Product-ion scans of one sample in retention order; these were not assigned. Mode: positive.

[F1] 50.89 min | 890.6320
623.5802[8]; 672.4391[13]; 705.6952[21]; 707.5173[100]; 708.5414[9]; 789.6355[22]; 830.8884[12]; 831.5162[48]; 832.5471[17]; 872.7429[9]

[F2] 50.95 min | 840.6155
313.2864[7]; 546.6207[8]; 653.5918[12]; 654.7355[17]; 655.6364[47]; 656.4906[8]; 657.4269[60]; 658.4305[10]; 781.3369[100]; 782.3779[7]

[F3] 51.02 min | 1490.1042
732.5540[93]; 746.5953[14]; 758.5668[100]; 772.6965[15]; 915.5498[5]; 941.5906[7]; 1431.0339[5]

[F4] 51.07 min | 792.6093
184.0113[17]; 312.3247[9]; 509.1469[13]; 554.4136[15]; 623.6093[100]; 651.5281[7]; 653.5930[17]; 694.6348[8]; 733.4492[12]; 774.7335[10]

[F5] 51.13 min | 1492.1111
732.5425[76]; 733.6041[72]; 734.5389[15]; 746.6116[11]; 758.5663[73]; 759.6180[100]; 760.6573[18]; 772.5729[10]; 773.5519[14]; 1432.0714[9]

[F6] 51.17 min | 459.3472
170.0388[8]; 206.0786[8]; 256.2475[7]; 320.3408[7]; 376.3043[73]; 378.1593[7]; 442.3964[100]; 443.3489[5]

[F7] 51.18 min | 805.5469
622.5898[18]; 745.6504[14]; 746.4709[100]

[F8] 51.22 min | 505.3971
174.0978[37]; 370.1552[14]; 427.1857[100]; 446.2558[32]

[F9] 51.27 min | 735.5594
184.0730[100]; 185.0767[32]; 186.0774[25]

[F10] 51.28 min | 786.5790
124.9995[7]; 184.0728[100]; 185.0765[40]; 186.0772[40]; 187.0806[10]

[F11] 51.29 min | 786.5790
183.9745[100]; 185.0086[51]; 186.0453[44]; 186.9397[14]; 188.0091[6]

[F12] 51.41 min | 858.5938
183.9986[100]; 207.9011[10]; 651.6400[13]; 673.5863[81]; 760.7434[7]; 771.5667[29]

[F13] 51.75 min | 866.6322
184.0507[22]; 482.4842[6]; 589.3834[5]; 681.5276[8]; 683.4657[31]; 699.4220[5]; 790.8367[5]; 807.4374[53]; 808.6873[100]; 849.0095[24]

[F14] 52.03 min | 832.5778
183.9578[54]; 522.5775[5]; 649.5165[20]; 772.5686[15]; 773.5237[100]; 774.4882[9]

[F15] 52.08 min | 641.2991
267.1801[66]; 283.2348[11]; 340.0021[26]; 355.3367[19]; 623.0108[5]; 624.2032[100]

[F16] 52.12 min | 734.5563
184.0679[100]; 185.1419[37]; 186.1789[19]; 198.2273[6]; 395.2447[8]; 551.6856[23]; 620.4379[5]

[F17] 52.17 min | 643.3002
267.2404[30]; 268.1416[8]; 269.1808[12]; 341.8804[6]; 593.4932[5]; 625.4415[34]; 626.3007[100]

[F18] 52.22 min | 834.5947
183.9574[100]; 185.0479[7]; 506.8759[5]; 550.1694[4]; 551.1670[4]; 649.6765[7]; 736.7815[4]; 747.5317[11]; 775.6060[11]; 791.4917[5]

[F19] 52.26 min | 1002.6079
397.2568[50]; 519.5153[100]; 542.7427[66]; 599.5735[64]; 610.4175[70]; 641.5522[76]; 903.5806[64]; 904.9465[49]; 942.5079[53]; 943.4629[58]

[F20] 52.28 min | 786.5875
183.9951[100]; 185.0981[32]; 186.0535[17]; 645.5829[42]; 743.6283[35]

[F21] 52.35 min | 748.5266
184.0410[15]; 184.9713[4]; 361.2325[23]; 388.2493[100]; 607.5334[12]; 730.5647[15]

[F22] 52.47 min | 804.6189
146.9812[50]; 159.8551[5]; 184.0728[66]; 313.2717[14]; 599.4987[12]; 621.4826[100]; 651.4710[5]; 652.5376[6]; 693.7077[5]; 745.4814[13]

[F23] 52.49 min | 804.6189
368.3778[6]; 466.3334[12]; 540.2997[5]; 562.2943[6]; 648.0526[16]; 649.5828[9]; 681.4670[20]; 745.6654[100]; 747.5604[10]; 749.3380[18]

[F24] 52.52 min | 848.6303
592.2095[83]; 623.6709[50]; 665.6835[59]; 707.4675[81]; 712.4902[34]; 790.6538[71]; 807.0352[71]; 821.5582[62]; 830.7081[35]; 831.5353[100]

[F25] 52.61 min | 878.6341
438.1770[48]; 595.0627[62]; 621.5165[39]; 718.7013[48]; 765.5188[100]; 791.4525[62]; 804.9451[83]; 816.1432[53]; 822.5603[49]; 845.4783[44]

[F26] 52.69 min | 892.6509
707.5469[20]; 709.5186[100]; 710.5511[6]; 745.6490[6]; 794.5659[12]; 832.8512[7]; 833.5330[47]; 835.9940[6]; 874.8806[13]; 875.8530[10]

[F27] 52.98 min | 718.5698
183.9834[100]; 575.5220[8]; 576.5240[37]; 577.5003[61]

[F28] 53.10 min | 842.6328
402.4141[10]; 635.4277[8]; 655.3152[19]; 656.9789[40]; 657.6936[83]; 701.6294[100]; 742.6953[8]; 744.6527[29]; 783.5566[13]; 784.5084[13]

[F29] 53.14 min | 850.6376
183.9172[20]; 262.1373[18]; 512.3378[46]; 546.3154[18]; 568.3391[51]; 652.9274[35]; 665.5903[100]; 793.7023[24]; 820.8044[32]; 823.5383[32]

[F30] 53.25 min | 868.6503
495.7656[4]; 542.3147[5]; 638.8462[4]; 726.4692[10]; 727.6650[100]; 766.4415[5]; 784.1101[4]; 809.3818[30]; 850.8204[11]

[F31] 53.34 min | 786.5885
183.9753[100]; 184.9870[26]; 186.0786[14]; 645.5433[11]; 727.4789[7]; 743.4877[7]; 768.5637[5]

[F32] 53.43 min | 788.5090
647.5603[95]; 665.5547[7]; 729.5116[48]; 745.4978[100]

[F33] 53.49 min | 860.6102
184.0123[100]; 675.6815[16]; 773.6160[10]

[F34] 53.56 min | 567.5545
265.3174[8]; 282.2943[9]; 285.2407[21]; 321.0398[19]; 404.2685[13]; 429.4134[6]; 509.6596[83]; 522.4344[19]; 549.5578[100]; 561.3068[7]

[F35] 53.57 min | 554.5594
198.1193[20]; 206.1770[19]; 210.1900[30]; 236.2884[20]; 377.3237[12]; 499.3112[100]

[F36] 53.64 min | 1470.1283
734.6704[86]; 735.5782[100]; 736.5464[23]; 748.6027[12]; 749.6002[17]; 917.6466[5]; 918.6598[7]

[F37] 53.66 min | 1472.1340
124.9996[5]; 184.0730[100]; 185.0767[21]; 186.0773[12]

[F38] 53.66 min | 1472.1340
734.6644[22]; 735.6428[43]; 736.6642[100]; 737.5676[32]; 738.7958[7]; 753.3652[8]; 822.0394[21]; 919.7330[22]; 1413.2697[11]; 1422.3108[16]

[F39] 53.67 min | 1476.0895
734.5911[87]; 736.6370[6]; 737.6784[13]; 738.5464[14]; 739.5109[6]; 740.5355[14]; 742.6501[100]; 748.6853[23]; 756.6619[4]; 917.8124[11]

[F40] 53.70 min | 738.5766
184.0729[100]; 185.0766[41]; 186.0773[45]; 187.0806[11]

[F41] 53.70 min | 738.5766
183.9512[100]; 185.0244[54]; 185.9932[55]; 187.0723[16]

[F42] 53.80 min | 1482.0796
734.6293[100]; 735.5673[10]; 736.6584[6]; 746.5720[5]; 747.7141[6]; 748.6661[16]; 1113.6677[12]

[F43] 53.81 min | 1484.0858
694.6440[11]; 734.6437[98]; 735.7944[100]; 736.7166[34]; 748.4581[15]; 749.5593[25]; 750.6885[27]; 753.7100[10]; 764.8319[7]; 1117.9034[20]

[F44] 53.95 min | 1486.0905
570.5844[23]; 571.5566[30]; 735.6429[81]; 736.5521[27]; 737.5106[45]; 738.7110[26]; 751.6373[26]; 753.5615[100]; 754.6967[54]; 1119.6910[39]

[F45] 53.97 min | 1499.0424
735.5525[65]; 736.6228[65]; 737.6873[75]; 749.6822[32]; 750.6278[36]; 760.6901[25]; 761.6791[52]; 762.5634[100]; 763.6541[73]; 768.6242[30]

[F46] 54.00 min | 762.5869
183.9563[100]; 184.9866[24]; 186.0466[10]

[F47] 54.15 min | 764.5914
184.0730[100]; 185.0767[41]; 186.0774[45]; 187.0806[10]

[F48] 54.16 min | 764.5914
184.1074[100]; 185.0320[85]; 185.9853[70]; 187.0405[13]; 623.5621[15]

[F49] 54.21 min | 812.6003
184.0446[100]; 185.0165[21]; 186.0729[11]; 498.5437[5]; 627.5862[11]; 714.5637[5]

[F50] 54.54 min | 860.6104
184.0862[100]; 185.0257[14]; 532.3526[4]; 651.6267[4]; 801.1216[11]; 801.7849[21]

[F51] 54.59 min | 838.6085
184.0600[100]; 185.0125[24]; 186.1087[32]; 354.3569[5]; 524.4723[5]; 554.3386[10]; 653.7631[35]; 740.7517[9]

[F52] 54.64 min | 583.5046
135.0177[15]; 141.0561[21]; 185.1178[32]; 233.2725[19]; 269.2706[32]; 279.3449[100]; 285.2498[57]; 411.8823[19]; 451.5030[17]; 510.7244[36]

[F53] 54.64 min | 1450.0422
361.1627[13]; 362.3054[13]; 364.3094[49]; 584.5546[9]; 585.7151[14]; 724.6670[65]; 725.5294[100]; 726.5107[58]; 947.8564[12]; 948.8610[26]

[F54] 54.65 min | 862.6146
184.0019[100]; 185.0754[38]; 185.9389[15]; 444.2843[8]; 567.4534[8]; 577.6677[10]; 602.6827[48]; 651.6091[10]; 655.8369[21]; 803.9042[11]

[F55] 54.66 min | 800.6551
184.0728[100]; 185.0767[23]; 186.0766[7]; 198.0883[51]

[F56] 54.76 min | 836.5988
184.0239[100]; 185.0099[10]; 186.0202[4]; 651.5910[49]; 738.6661[4]

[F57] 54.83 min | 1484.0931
553.4894[6]; 606.6411[5]; 734.6376[27]; 735.6476[20]; 748.5257[12]; 760.6528[100]; 917.5537[5]

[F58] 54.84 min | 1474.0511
361.3093[8]; 364.2444[22]; 387.4266[6]; 390.3496[22]; 583.4552[8]; 609.5880[18]; 724.5676[39]; 750.4955[100]; 946.8639[5]; 972.8373[24]

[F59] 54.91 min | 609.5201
263.2982[19]; 279.2955[33]; 281.2762[25]; 285.2903[17]; 305.2872[71]; 369.3078[15]; 517.5165[13]; 537.6481[14]; 591.5574[79]; 609.5117[100]

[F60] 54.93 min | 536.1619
149.0444[62]; 167.0549[13]; 221.0836[13]; 223.0629[11]; 281.0503[85]; 299.0608[100]; 341.0167[11]; 344.9753[23]; 359.0274[15]; 415.0352[47]

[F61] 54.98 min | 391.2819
292.2992[25]; 293.3023[100]; 391.2788[27]

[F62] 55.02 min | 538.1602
149.0443[100]; 151.0410[26]; 281.0501[73]; 282.0504[32]; 283.0472[80]; 299.0605[77]; 300.0609[35]; 301.0576[91]; 346.9726[28]; 417.0330[76]

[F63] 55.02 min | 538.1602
280.9920[8]; 282.9928[12]; 505.1042[37]; 521.0526[100]

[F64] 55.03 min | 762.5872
184.1008[100]; 185.1195[18]; 186.1157[17]; 324.0993[17]; 378.4320[9]; 553.8015[5]

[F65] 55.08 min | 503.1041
149.0444[100]; 167.0549[20]; 221.0835[19]; 281.0502[53]; 299.0607[60]; 326.9648[11]; 341.0166[10]; 344.9751[45]; 359.0273[14]; 415.0347[17]

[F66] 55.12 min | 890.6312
623.8493[7]; 630.7415[26]; 650.4738[10]; 687.8667[11]; 705.5494[100]; 749.7080[19]; 764.4524[9]; 767.9667[15]; 854.8286[9]; 872.6996[40]

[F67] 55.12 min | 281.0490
265.0192[15]; 266.9984[3]; 281.0504[100]

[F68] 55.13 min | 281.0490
137.1031[5]; 181.0909[6]; 245.2861[61]; 263.2965[100]; 264.1945[23]; 266.0995[6]

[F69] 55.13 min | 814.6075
184.0729[100]; 185.0766[39]; 186.0772[38]; 187.0806[8]

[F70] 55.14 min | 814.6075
183.9877[100]; 185.0598[41]; 186.0446[22]; 529.2382[12]; 563.4377[5]; 673.4156[4]; 810.5974[6]

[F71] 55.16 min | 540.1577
149.0443[68]; 151.0411[53]; 283.0474[92]; 284.0483[28]; 285.0446[37]; 300.0613[31]; 301.0576[100]; 302.0581[35]; 303.0556[41]; 419.0310[72]

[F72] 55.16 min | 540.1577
282.9895[11]; 507.1598[35]; 521.9864[5]; 523.0790[100]

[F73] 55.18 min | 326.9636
98.9839[2]; 233.0360[1]; 296.9153[1]; 311.9389[2]; 326.9640[100]

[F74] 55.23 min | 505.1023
149.0445[100]; 150.0431[11]; 151.0415[26]; 167.0534[15]; 281.0505[28]; 283.0470[26]; 299.0604[20]; 301.0583[35]; 344.9724[17]; 346.9727[25]

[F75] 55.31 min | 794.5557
264.1892[11]; 265.2585[10]; 612.6495[5]; 613.5522[10]; 614.6182[36]; 631.5906[5]; 632.6985[13]; 651.5272[8]; 652.5286[12]; 653.5403[100]

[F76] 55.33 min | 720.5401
577.5182[12]; 578.4845[12]; 579.5510[100]

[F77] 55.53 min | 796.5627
652.5789[6]; 653.5681[48]; 654.6475[24]; 655.5323[100]; 737.5316[5]; 753.6221[4]

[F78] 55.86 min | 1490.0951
603.5596[66]; 604.5234[100]; 605.5081[44]; 744.5426[49]; 745.5464[68]; 746.5553[36]

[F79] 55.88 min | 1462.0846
577.5135[39]; 603.6183[25]; 718.5465[35]; 744.6486[100]; 839.4521[12]; 927.6211[5]; 978.7017[6]; 1194.0543[10]

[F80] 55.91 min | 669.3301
277.2706[8]; 295.2471[86]; 339.9513[25]; 652.2299[100]

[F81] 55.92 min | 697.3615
211.0667[7]; 568.5534[33]; 572.5866[10]; 573.6819[100]; 585.4510[19]; 627.6385[8]

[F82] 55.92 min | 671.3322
191.1005[4]; 295.2999[60]; 333.2802[8]; 340.0707[9]; 342.0975[21]; 385.1818[47]; 395.1786[8]; 653.7299[92]; 654.5005[100]; 655.2499[26]

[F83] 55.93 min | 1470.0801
586.9202[19]; 720.7015[30]; 721.5959[41]; 722.5671[100]; 735.5457[26]; 744.6241[25]; 745.9681[61]; 750.7103[27]; 762.6741[37]; 1452.1598[18]

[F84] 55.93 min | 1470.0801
106.8464[7]; 184.0726[100]; 185.0759[16]; 405.4140[6]; 603.5335[35]; 810.2305[6]; 1257.0999[6]; 1297.5231[25]; 1337.3365[7]; 1403.3608[8]

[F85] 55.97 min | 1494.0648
603.5911[5]; 718.6115[13]; 719.5902[12]; 720.6269[100]; 734.6682[10]; 774.6172[74]; 775.6315[15]; 788.6177[17]; 957.7704[10]; 1435.0400[5]

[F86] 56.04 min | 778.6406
124.9998[5]; 184.0730[100]; 185.0767[37]; 186.0774[35]; 187.0806[6]

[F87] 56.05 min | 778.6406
184.0106[100]; 186.0510[44]; 364.3466[69]; 365.2601[66]; 413.3499[43]; 415.3122[29]; 421.5171[78]; 598.6642[52]; 637.6111[49]; 760.6107[74]

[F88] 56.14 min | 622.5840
351.2360[77]; 378.0387[55]; 434.2653[95]; 469.4181[22]; 565.5367[100]

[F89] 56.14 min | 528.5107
262.2713[100]; 284.2702[4]

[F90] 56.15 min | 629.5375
269.2048[5]; 270.1853[7]; 341.3322[51]; 342.3025[100]; 343.2940[66]

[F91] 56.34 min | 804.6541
554.4529[7]; 575.1254[5]; 624.6642[100]; 642.8262[32]; 663.2047[7]

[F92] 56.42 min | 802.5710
183.9995[9]; 341.2856[4]; 389.1484[5]; 390.2936[100]; 413.2775[39]; 442.4825[15]; 563.5249[4]; 678.7051[5]; 773.2166[6]; 784.5278[35]

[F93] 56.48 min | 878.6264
491.4205[31]; 594.1516[55]; 627.6240[52]; 797.7690[100]; 835.4714[25]; 837.5520[25]; 849.2863[69]; 852.2004[39]; 860.5768[33]; 872.8979[22]

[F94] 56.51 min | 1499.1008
591.5417[100]; 627.6913[48]; 652.7474[43]; 754.5459[63]; 768.6348[76]; 794.5948[47]; 873.8805[43]; 1092.5978[40]; 1441.3926[49]; 1481.8442[59]

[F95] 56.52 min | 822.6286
183.9606[100]; 185.0025[11]; 627.4935[5]; 639.6351[4]; 642.7292[47]; 644.3792[4]; 660.6317[15]; 681.5812[14]; 763.5365[30]; 779.5326[7]

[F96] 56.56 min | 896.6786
588.5206[18]; 612.2144[30]; 655.6899[20]; 689.7639[20]; 711.5088[100]; 713.5515[28]; 799.1907[17]; 809.4757[60]; 826.6146[21]; 879.0190[32]

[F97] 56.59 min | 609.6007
241.1938[13]; 281.2068[23]; 293.1706[16]; 325.2981[13]; 423.4446[58]; 465.3841[13]; 537.5444[74]; 551.5789[100]; 553.2340[13]; 591.6110[98]

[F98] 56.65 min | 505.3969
266.2890[74]; 267.2582[100]; 305.1240[42]; 379.3554[51]; 407.0390[68]; 421.1378[62]; 448.7160[52]; 451.4693[29]; 487.5807[30]; 488.2903[24]

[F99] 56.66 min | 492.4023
183.9792[100]; 220.1699[33]; 252.0436[10]; 383.2323[21]; 404.1609[14]; 437.4149[60]

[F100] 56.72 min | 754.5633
364.2698[76]; 365.2195[100]; 366.2149[49]; 389.2737[26]; 390.2614[47]; 391.2712[35]; 613.6609[7]; 735.8610[4]; 736.5759[31]

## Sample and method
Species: Mus musculus
Instrument: LTQ Orbitrap Velos
Run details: treatment: mock (PBS); method: LC-MS/MS lipidomics, positive mode, C18 150 mm; strain: C57BL/6J; time: 1 days; material: brain cortex; extract: MPLEx chloroform/methanol, lipid phase
Dataset: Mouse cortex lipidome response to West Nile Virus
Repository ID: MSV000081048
